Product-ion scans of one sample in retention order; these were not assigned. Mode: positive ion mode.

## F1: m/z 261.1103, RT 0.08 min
(171.0697,100.0) (175.0156,65.1) (184.9353,46.5) (187.9822,76.8) (191.0193,41.9) (199.1659,51.2) (203.9732,58.1) (215.0358,55.8) (238.9876,51.2) (252.0183,37.2)

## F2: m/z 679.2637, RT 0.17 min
(163.0753,4.5) (251.1519,6.3) (271.9371,5.5) (275.0743,4.7) (296.8677,5.8) (337.1062,50.7) (338.1032,21.6) (365.1349,100.0) (366.1392,30.9) (367.1261,6.3)
(368.0089,4.7) (415.0725,5.0) (417.3889,5.5) (496.0853,5.5) (534.9445,6.1) (538.8035,7.1) (572.7535,5.3) (587.2955,5.3) (589.0565,4.5) (607.9329,4.2)
(628.4183,4.5) (628.7987,5.3) (663.1902,4.2)

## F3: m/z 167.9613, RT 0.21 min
(84.9549,100.0) (102.9661,19.3) (105.9583,16.6) (120.9784,2.2) (125.9829,36.1) (126.9879,2.6) (143.9940,35.7) (144.9991,2.8) (145.0322,7.2) (147.0500,2.4)
(149.9493,16.6) (151.9442,3.5) (162.0052,29.2) (163.0427,2.9) (167.9605,20.8)

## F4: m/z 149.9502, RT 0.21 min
(82.0087,6.6) (100.0204,3.0) (105.0003,2.1) (105.9589,70.3) (107.9556,7.6) (110.0045,37.5) (118.0305,3.9) (123.9692,5.4) (128.0158,100.0) (129.0158,3.2)
(146.0269,54.2) (147.0257,2.4) (149.9492,13.6)

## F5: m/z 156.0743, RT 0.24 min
(85.0248,3.5) (95.0559,3.7) (104.0110,1.8) (110.0119,1.6) (110.0679,72.6) (111.0139,4.4) (111.0675,1.9) (112.0243,6.6) (112.0769,1.5) (115.0093,1.7)
(119.0170,2.7) (120.0237,10.9) (126.0223,10.2) (127.0378,2.3) (128.0187,4.1) (129.0307,1.7) (130.9973,4.7) (135.0277,4.6) (138.0209,3.5) (147.0302,10.1)
(148.0298,2.2) (149.0116,7.4) (156.0739,100.0)

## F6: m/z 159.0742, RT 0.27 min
(82.0554,5.7) (88.0349,5.5) (93.0136,7.5) (96.0723,5.9) (97.0606,4.6) (99.0226,6.4) (112.0248,22.6) (112.0703,3.7) (112.9652,3.9) (113.0667,57.5)
(114.0569,4.4) (115.0736,5.3) (116.0683,5.7) (121.0301,21.9) (124.9995,5.7) (130.0998,3.5) (131.0842,10.3) (134.9913,5.5) (135.0061,7.0) (135.0285,6.1)
(141.0121,6.8) (159.0737,100.0)

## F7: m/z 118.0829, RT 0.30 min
(76.9291,5.5) (84.0094,9.2) (90.9962,7.4) (93.0404,5.5) (105.0143,12.6) (118.0832,100.0)

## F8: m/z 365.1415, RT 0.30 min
(130.9991,16.0) (140.0485,23.0) (143.9760,19.0) (149.0172,23.0) (185.0312,44.0) (195.9908,31.0) (199.9726,24.0) (203.0529,100.0) (206.0161,20.0) (210.9790,31.0)
(213.0178,16.0) (216.0946,29.0) (229.0322,24.0) (230.0977,17.0) (232.0678,17.0) (235.0969,25.0) (237.0038,20.0) (239.0594,46.0) (241.0811,16.0) (243.0938,25.0)
(247.0548,18.0) (293.0103,27.0) (303.0601,25.0) (306.9295,18.0) (332.0192,16.0) (346.1100,36.0) (363.0270,19.0) (363.0658,20.0)

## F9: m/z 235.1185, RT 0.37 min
(100.0225,3.1) (110.0706,6.0) (118.0474,4.9) (130.0856,3.3) (132.1022,5.5) (132.9781,5.1) (144.0980,3.6) (156.9832,5.5) (162.1104,3.8) (164.9816,4.2)
(170.0793,4.2) (198.1113,8.6) (199.1135,3.8) (200.0969,4.7) (207.0527,3.6) (216.0710,3.6) (216.1124,4.2) (217.1077,3.1) (218.0874,3.6) (222.0164,2.9)
(230.0619,4.0) (231.0932,3.1) (235.1198,100.0)

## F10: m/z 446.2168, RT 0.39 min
(86.0905,25.0) (88.0379,2.3) (116.0322,2.2) (132.0989,100.0) (133.1040,2.7) (134.0424,4.8) (147.0011,2.6) (149.0589,12.6) (161.0473,4.0) (187.1104,2.3)
(188.0225,2.2) (213.0013,2.1) (225.0350,2.2) (234.9026,3.3) (240.9805,3.4) (243.0092,2.2) (263.0503,3.5) (270.0053,2.5) (274.9149,2.6) (280.0395,2.1)
(287.0729,2.4) (300.0749,2.5) (314.0783,2.7) (327.9432,2.1) (328.0879,2.4) (328.9912,2.3) (337.1063,4.0) (338.1074,2.1) (342.9443,2.2) (356.9396,2.4)
(365.1370,2.1) (389.1700,2.4) (410.1496,2.6) (438.1008,2.7)

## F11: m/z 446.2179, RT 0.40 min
(86.0922,26.3) (87.0933,3.7) (127.0340,2.9) (132.0690,2.0) (132.0987,100.0) (132.1275,3.7) (133.1007,12.5) (134.0400,2.9) (137.0582,2.2) (149.0563,9.5)
(149.0778,3.1) (150.0592,4.3) (152.0504,4.2) (170.0472,2.3) (217.0148,3.7) (231.9429,2.0) (234.0152,2.4) (234.0816,3.3) (235.0840,2.6) (239.1058,2.9)
(245.0799,3.3) (281.1380,2.4) (287.0088,5.0) (291.0311,2.0) (296.9562,2.0) (302.0555,3.4) (322.9833,3.0) (337.1156,3.0) (338.0925,2.4) (353.1336,2.0)
(367.1581,2.4) (368.1257,2.3) (399.9714,2.2) (444.0833,2.1)

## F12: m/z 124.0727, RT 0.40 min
(95.0460,4.3) (99.0155,4.2) (113.9509,3.3) (124.0714,100.0)

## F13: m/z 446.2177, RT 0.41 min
(84.0174,2.0) (86.0911,16.5) (87.0959,3.2) (131.0912,3.2) (132.0985,100.0) (132.1226,4.2) (133.1019,5.8) (134.0418,2.6) (134.1199,3.0) (149.0578,5.0)
(196.9768,3.0) (217.0681,2.1) (223.0182,2.3) (233.0764,10.1) (261.1118,2.2) (277.9871,3.0) (306.0485,4.3) (307.9518,2.8) (307.9870,2.0) (316.1137,2.7)
(326.0914,4.1) (335.0273,3.0) (337.1068,2.1) (345.1833,2.6) (349.9606,2.5) (354.0617,4.3) (357.0899,3.4) (427.0832,2.6) (428.1584,3.7)

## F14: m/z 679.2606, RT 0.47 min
(286.0837,5.1) (300.8362,3.9) (322.8643,5.8) (337.1120,62.5) (338.1058,20.3) (339.1063,3.4) (339.9675,6.2) (350.9659,5.1) (359.0554,4.9) (365.1365,100.0)
(365.4527,4.1) (365.6568,3.9) (365.7676,4.3) (366.0956,7.1) (366.1483,34.9) (367.1399,7.5) (430.8698,4.9) (434.0287,4.3) (452.9430,6.6) (469.0494,3.4)
(482.4680,3.9) (483.1312,4.5) (484.6674,7.1) (499.0054,4.9) (525.1494,4.9) (530.9461,4.3) (531.2079,3.9) (557.0779,3.4) (580.8667,4.3) (617.8000,6.6)
(627.0865,4.3) (643.0146,4.3) (645.1275,3.4) (676.9641,3.4)

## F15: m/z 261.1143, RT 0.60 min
(86.0548,89.3) (116.0405,92.8) (155.1051,85.7) (162.0473,96.4) (165.1573,75.0) (181.0840,75.0) (185.9822,85.7) (191.0038,92.8) (197.0761,67.9) (204.9883,85.7)
(206.0506,96.4) (210.9214,100.0) (211.9940,71.4) (218.9291,57.2) (231.0318,64.3) (242.1400,85.7) (244.0942,92.8) (249.0429,71.4) (255.0484,85.7)

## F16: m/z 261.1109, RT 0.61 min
(107.0633,7.2) (128.1033,6.6) (153.0375,7.2) (162.9709,9.0) (165.9487,9.6) (176.9825,6.0) (204.0349,5.4) (206.0803,6.9) (207.0135,8.7) (217.0537,7.8)
(218.9800,6.6) (231.9760,5.7) (250.0154,7.5) (261.1087,100.0)

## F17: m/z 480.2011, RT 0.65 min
(120.0745,25.8) (149.0595,4.2) (166.0840,100.0) (167.0756,7.5) (167.0962,10.6) (168.0253,8.2) (176.0615,3.8) (179.0712,6.0) (194.8779,4.4) (211.0544,5.5)
(218.0503,4.0) (223.0920,5.1) (225.0758,5.1) (242.0676,5.3) (297.0986,3.5) (300.8998,5.1) (337.1020,19.2) (338.1134,3.5) (340.8229,4.9) (343.0893,6.8)
(344.9285,6.0) (375.1087,4.0) (378.9511,5.3) (386.9463,6.6) (407.0452,3.5) (433.4686,6.0) (434.9528,4.2) (463.1458,4.6)

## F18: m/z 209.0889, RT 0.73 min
(105.0302,24.7) (112.0259,6.0) (130.0077,4.6) (139.9610,5.4) (149.0442,7.1) (149.0585,11.7) (163.0141,5.7) (170.1037,5.7) (174.9697,5.7) (183.0151,5.7)
(185.0116,7.6) (186.9632,6.5) (191.0812,100.0) (192.0908,9.2) (209.0921,35.3)

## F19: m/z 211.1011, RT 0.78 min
(95.0890,9.4) (105.0297,72.1) (112.9875,6.8) (119.0818,5.8) (123.0398,5.2) (131.9667,6.5) (134.0210,7.5) (149.0564,100.0) (158.9757,6.2) (193.0812,9.7)
(195.0569,6.5)

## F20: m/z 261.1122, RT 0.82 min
(98.0951,9.5) (100.0439,5.4) (134.0399,8.9) (147.9418,6.0) (156.9289,7.0) (162.0416,7.3) (164.9232,6.0) (164.9818,10.8) (165.0579,11.7) (167.0679,7.0)
(170.9988,9.2) (172.9474,10.2) (179.0860,7.6) (187.9282,5.7) (194.9548,7.6) (198.1275,11.1) (213.9697,7.0) (223.0501,5.7) (233.0683,6.3) (235.0408,6.7)
(236.9269,9.8) (238.0497,9.2) (243.0306,6.0) (244.9469,6.0) (261.1110,100.0)

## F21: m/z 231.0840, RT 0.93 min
(105.0314,17.3) (128.9532,22.7) (132.0912,15.5) (134.0427,24.5) (143.9947,20.9) (155.9808,19.1) (161.0541,20.9) (161.9613,16.4) (185.0642,28.2) (187.1403,18.2)
(188.0973,16.4) (200.9858,20.9) (209.0648,43.6) (214.1054,20.9) (215.0056,16.4) (218.9538,23.6) (219.0900,21.8) (226.9619,21.8) (231.0838,100.0)

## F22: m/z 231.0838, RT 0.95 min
(85.0241,19.5) (125.0172,12.8) (144.0789,13.4) (156.0647,18.1) (171.0477,16.8) (176.9798,20.8) (188.1031,11.4) (188.9862,12.1) (189.1234,12.1) (191.9714,11.4)
(203.0126,12.8) (215.0242,11.4) (215.0937,14.8) (215.9597,12.1) (221.0592,22.1) (231.0803,100.0)

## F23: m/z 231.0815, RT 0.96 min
(95.0504,24.1) (151.1105,31.3) (162.9938,27.7) (163.0723,25.3) (173.0963,28.9) (180.0020,27.7) (185.0763,33.7) (188.1166,74.7) (188.9752,33.7) (189.0202,24.1)
(189.9239,42.2) (191.9575,30.1) (196.0740,30.1) (200.9294,20.5) (209.0648,26.5) (231.0789,100.0)

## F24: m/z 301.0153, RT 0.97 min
(169.0718,2.1) (170.0716,2.4) (185.0787,2.6) (186.0891,17.6) (204.0179,2.5) (221.0581,100.0) (222.0627,8.9) (222.0969,2.8) (223.0560,22.9) (224.0574,2.7)
(301.0147,9.6)

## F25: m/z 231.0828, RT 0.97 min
(84.0391,29.0) (92.9811,29.0) (94.0536,52.2) (105.0274,91.3) (115.9921,34.8) (116.9566,37.7) (117.9852,26.1) (120.0794,30.4) (132.0999,37.7) (153.0921,31.9)
(161.9510,34.8) (162.0022,33.3) (163.0290,46.4) (168.1083,27.5) (170.1142,27.5) (171.0642,27.5) (172.9318,31.9) (181.0405,27.5) (185.0758,23.2) (187.0889,34.8)
(188.1190,89.8) (202.0162,26.1) (206.9735,46.4) (210.9790,36.2) (220.0564,23.2) (221.0676,37.7) (231.0813,100.0)

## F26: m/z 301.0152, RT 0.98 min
(157.0793,3.9) (185.0791,7.8) (186.0893,16.5) (187.0877,3.0) (194.0193,2.3) (204.0270,2.6) (219.0434,2.5) (221.0586,100.0) (222.0607,15.6) (223.0553,19.7)
(240.9752,2.1) (283.0278,2.9) (301.0171,10.8)

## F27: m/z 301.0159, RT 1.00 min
(185.0841,4.0) (186.0883,11.9) (221.0570,100.0) (222.0600,16.7) (223.0555,21.2) (301.0145,9.2)

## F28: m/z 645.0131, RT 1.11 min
(213.9189,71.9) (244.8728,50.0) (291.0684,65.6) (322.8320,50.0) (332.1496,71.9) (337.1070,90.6) (337.1476,59.4) (338.1054,62.5) (346.9508,59.4) (351.0699,56.2)
(365.1243,50.0) (369.2620,68.8) (387.0574,59.4) (397.1765,50.0) (410.0543,78.1) (466.9986,68.8) (468.9964,84.4) (475.0886,100.0) (481.9167,56.2) (496.4515,59.4)
(504.9709,78.1) (566.0400,59.4) (600.9731,71.9) (628.9960,50.0)

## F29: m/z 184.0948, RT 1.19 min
(88.9267,5.9) (90.9438,4.1) (97.9664,7.0) (98.0521,12.6) (99.9507,6.7) (100.9399,12.1) (107.9386,6.2) (112.9516,8.2) (113.9575,9.0) (117.9436,4.9)
(117.9754,5.9) (123.0455,5.9) (125.0499,4.9) (130.9572,4.9) (131.9736,16.5) (137.0907,8.0) (139.0736,7.7) (139.9638,5.9) (141.9561,34.8) (142.9612,7.5)
(148.9763,5.2) (149.9826,8.8) (150.9561,7.5) (159.9681,100.0) (160.9731,7.5) (161.9728,8.8) (166.0807,4.4) (170.9650,4.6) (177.9830,11.3)

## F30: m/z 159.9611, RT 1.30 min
(74.9499,9.8) (88.9622,5.9) (89.9370,7.6) (90.9417,45.4) (90.9692,6.1) (93.0150,6.6) (97.9643,7.1) (100.9417,8.5) (102.9670,8.0) (106.9360,18.8)
(107.9951,10.7) (108.9522,9.5) (113.0559,5.6) (113.9356,7.3) (113.9594,10.0) (117.9546,11.5) (118.0381,5.9) (123.0799,8.8) (123.9423,9.8) (125.9553,8.8)
(126.0045,6.1) (128.9448,12.2) (130.9649,17.8) (131.9706,34.2) (132.9450,9.5) (133.9487,7.3) (135.9404,19.0) (136.9533,6.1) (137.0268,10.0) (140.9529,11.2)
(141.0857,12.4) (141.9553,100.0) (146.9542,21.9) (148.0288,9.0) (150.9535,6.6) (153.9526,18.0)

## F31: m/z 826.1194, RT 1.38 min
(144.0792,7.7) (146.0578,4.7) (188.0824,8.2) (189.0831,11.6) (205.0956,29.2) (209.0764,5.4) (225.1080,4.7) (249.0540,4.1) (257.0633,3.9) (261.1116,4.5)
(269.9367,3.9) (296.9452,8.2) (337.0996,4.9) (393.0172,5.2) (415.9785,8.0) (435.5305,4.7) (457.9722,4.1) (476.0053,4.3) (478.9615,5.4) (493.9928,5.4)
(513.9612,7.3) (530.8404,4.9) (605.8079,5.2) (612.4158,6.0) (621.9208,4.9) (622.0273,100.0) (622.1114,4.9) (623.0256,22.2) (624.0430,6.2) (628.9044,6.0)
(631.8989,4.5) (635.3129,4.1) (638.2031,4.3) (659.8066,6.5) (710.0815,4.3) (776.1995,4.9)

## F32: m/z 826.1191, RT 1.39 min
(83.0146,3.6) (188.0684,29.0) (205.0972,8.2) (337.1089,3.6) (365.1313,3.4) (433.9645,3.6) (446.1359,8.4) (469.2190,4.0) (486.0311,5.0) (521.0380,4.8)
(543.1944,3.6) (551.3347,4.8) (559.8129,3.8) (559.9415,5.0) (566.4565,7.4) (575.4621,4.8) (595.8362,6.3) (612.9247,3.4) (621.3824,4.0) (621.7914,4.4)
(622.0316,100.0) (623.0190,27.5) (623.3524,4.2) (624.0144,4.2) (650.8219,3.6) (656.8680,5.0) (690.0798,4.2) (696.3533,4.2) (698.4207,6.9) (733.9233,4.2)
(786.7687,3.6)

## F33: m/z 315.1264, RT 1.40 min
(105.0291,11.6) (106.0343,3.3) (142.9354,2.3) (149.0565,100.0) (150.0617,14.5) (220.9789,3.0) (255.0596,2.1) (260.1057,2.1) (279.0457,2.0) (296.0698,2.1)
(313.1216,2.2)

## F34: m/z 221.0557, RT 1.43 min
(88.0429,6.3) (109.0672,11.0) (111.0744,7.6) (130.9966,7.6) (157.0768,5.8) (158.0163,7.1) (158.9638,6.8) (159.9370,6.0) (163.1487,5.2) (175.0359,4.2)
(177.9704,7.3) (179.0309,7.6) (179.0643,6.0) (180.9884,8.7) (185.0759,9.7) (186.0921,10.8) (209.0045,7.9) (215.0193,6.3) (221.0568,100.0)

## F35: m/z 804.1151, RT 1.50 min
(125.0258,6.8) (183.0990,100.0) (184.1005,19.5) (185.1036,7.8) (287.8848,3.6) (360.0639,3.6) (411.0735,5.3) (420.9470,3.6) (425.2513,4.2) (449.1353,4.0)
(449.5128,4.4) (476.9977,3.4) (495.3951,4.9) (526.9101,7.2) (539.4684,4.0) (545.9519,3.6) (565.9684,4.0) (571.5513,4.4) (622.0312,8.7) (644.0100,25.0)
(644.0502,8.9) (653.3835,3.8) (670.5176,5.1) (685.0018,4.0) (687.1956,4.7) (706.9860,5.5) (709.9838,4.2)

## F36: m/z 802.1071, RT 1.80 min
(139.0727,6.5) (181.0823,100.0) (182.0839,14.8) (182.9501,13.1) (183.1003,10.2) (195.1020,8.0) (221.0767,4.8) (233.0743,6.2) (279.0977,5.1) (359.0219,5.1)
(424.4774,6.5) (445.0091,5.4) (466.9900,5.4) (516.0193,9.1) (545.8602,5.1) (549.7687,4.8) (566.0089,6.8) (566.9905,6.0) (574.8798,11.9) (595.5843,6.5)
(616.9633,9.7) (622.0180,9.9) (622.0675,4.8) (622.8981,6.5) (632.8654,4.8) (643.8325,4.8) (644.0131,29.5) (644.9860,5.7) (689.9768,4.8) (694.8904,5.4)
(705.9683,8.5) (706.0063,5.1) (709.9805,6.5) (715.3000,6.8) (760.0122,6.5) (767.4670,6.0)

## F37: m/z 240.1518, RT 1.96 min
(87.0409,6.3) (89.0560,100.0) (90.0598,7.0) (107.0650,4.4) (122.0566,3.7) (133.0826,98.2) (134.0824,4.4) (135.0453,5.4) (139.0524,5.9) (151.0910,9.1)
(152.0687,5.4) (163.0744,20.5) (164.0794,7.8) (177.1060,17.2) (178.1354,6.1) (179.0046,6.3) (192.8727,4.4) (193.9256,5.7) (195.1176,12.2) (223.1553,4.8)
(233.0014,6.8) (235.0024,3.9)

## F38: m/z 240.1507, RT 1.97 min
(81.0647,4.9) (85.0543,4.4) (87.0381,4.9) (89.0550,81.1) (105.0280,13.8) (106.0321,4.9) (107.0642,7.9) (107.0814,5.1) (112.0271,6.5) (117.0821,6.1)
(133.0848,100.0) (134.0975,7.5) (135.0895,6.8) (143.0316,8.2) (151.0937,13.8) (163.0732,34.3) (164.0764,5.4) (169.0217,4.9) (173.0634,7.0) (177.1126,9.8)
(178.1099,9.1) (183.9821,4.4) (194.9933,5.1) (195.1262,14.5) (197.0836,4.2) (219.0278,4.7) (221.1173,8.6) (221.1389,4.2) (222.0328,4.2) (225.9543,6.8)
(229.0705,5.6) (233.9245,3.7)

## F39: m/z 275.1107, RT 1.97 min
(113.9728,7.7) (188.9724,5.7) (192.1284,10.9) (211.0446,8.6) (212.1249,8.6) (217.0979,10.2) (224.1558,6.4) (234.9692,9.6) (246.1207,5.7) (250.8824,6.4)
(252.9588,8.3) (254.9481,5.7) (257.7405,8.3) (267.1778,5.7) (271.0498,8.3) (275.1096,100.0)

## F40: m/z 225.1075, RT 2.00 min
(105.0304,5.5) (137.0880,5.7) (141.0870,5.5) (165.1298,9.3) (166.9348,7.4) (182.0255,4.4) (182.9460,6.3) (184.9688,13.6) (197.0087,4.6) (198.9566,7.1)
(201.0466,7.9) (203.0171,6.0) (205.9963,4.4) (207.0983,6.3) (221.0310,4.4) (225.1081,100.0)

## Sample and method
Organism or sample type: Homo sapiens
MS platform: maXis
This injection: material: skin; clinical group: healthy
Data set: DrugMetabolism
